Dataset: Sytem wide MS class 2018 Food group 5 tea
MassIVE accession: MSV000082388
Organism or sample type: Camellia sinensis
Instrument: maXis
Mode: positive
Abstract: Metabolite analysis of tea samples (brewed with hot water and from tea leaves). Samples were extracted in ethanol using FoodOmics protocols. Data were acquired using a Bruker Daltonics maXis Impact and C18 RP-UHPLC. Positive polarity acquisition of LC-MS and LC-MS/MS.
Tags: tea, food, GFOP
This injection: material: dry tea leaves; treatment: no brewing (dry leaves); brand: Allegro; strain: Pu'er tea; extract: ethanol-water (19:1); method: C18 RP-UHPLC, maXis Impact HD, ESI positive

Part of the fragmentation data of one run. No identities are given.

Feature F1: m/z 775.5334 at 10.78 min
++++ >60%: 775.5341. ++ 5-25%: 519.2927; 497.3053. + <5%: 520.2934; 295.8957.

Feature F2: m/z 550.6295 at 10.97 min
++++ >60%: 550.6302. + <5%: 184.8896.

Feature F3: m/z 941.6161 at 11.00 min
++++ >60%: 941.6136. + <5%: 685.3642.

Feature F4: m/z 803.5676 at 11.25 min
++++ >60%: 803.5660. ++ 5-25%: 800.5239; 519.2947; 317.8742; 295.8923; 226.9485.

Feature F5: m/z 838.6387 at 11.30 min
++++ >60%: 838.6360. ++ 5-25%: 662.6008. + <5%: 663.6074; 317.8764; 295.8990; 226.9500.

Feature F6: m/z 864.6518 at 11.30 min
++++ >60%: 864.6544. ++ 5-25%: 862.4766; 861.4711; 226.9494. + <5%: 317.8805; 295.8955.

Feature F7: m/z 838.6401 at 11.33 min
++++ >60%: 838.6378. + <5%: 680.6190; 663.6160; 662.6025; 317.8760; 298.2865; 280.2619; 262.2557; 226.9531.

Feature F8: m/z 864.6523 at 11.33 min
++++ >60%: 864.6530. + <5%: 862.5518; 861.4832; 860.6084; 317.8792.

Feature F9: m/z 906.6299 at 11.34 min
++++ >60%: 839.6406; 838.6366. ++ 5-25%: 841.6522; 840.6469. + <5%: 860.6235.

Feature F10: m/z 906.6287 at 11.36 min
++++ >60%: 838.6383. +++ 25-60%: 839.6416. ++ 5-25%: 840.6414. + <5%: 861.6245.

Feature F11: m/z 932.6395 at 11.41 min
++++ >60%: 865.6575; 864.6543. +++ 25-60%: 866.6617. ++ 5-25%: 931.1277; 930.2278; 929.2405; 886.6295; 867.6583; 226.9486.

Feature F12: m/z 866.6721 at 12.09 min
++++ >60%: 866.6713. + <5%: 559.5125; 295.8976; 226.9498.

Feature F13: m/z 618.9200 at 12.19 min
++++ >60%: 616.5829; 615.5832; 540.0022. +++ 25-60%: 477.9881. ++ 5-25%: 558.0092; 455.9762; 436.9404; 393.9678; 237.9791.

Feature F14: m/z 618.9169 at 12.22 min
++++ >60%: 615.5814; 540.0065. +++ 25-60%: 616.5870; 558.0131; 477.9883; 331.9473. ++ 5-25%: 475.9947; 455.9862; 195.9705; 158.9571.

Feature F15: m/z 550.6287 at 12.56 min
++++ >60%: 550.6287. + <5%: 368.9566; 296.2886.

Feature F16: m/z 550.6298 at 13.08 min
++++ >60%: 550.6298. + <5%: 481.2546.
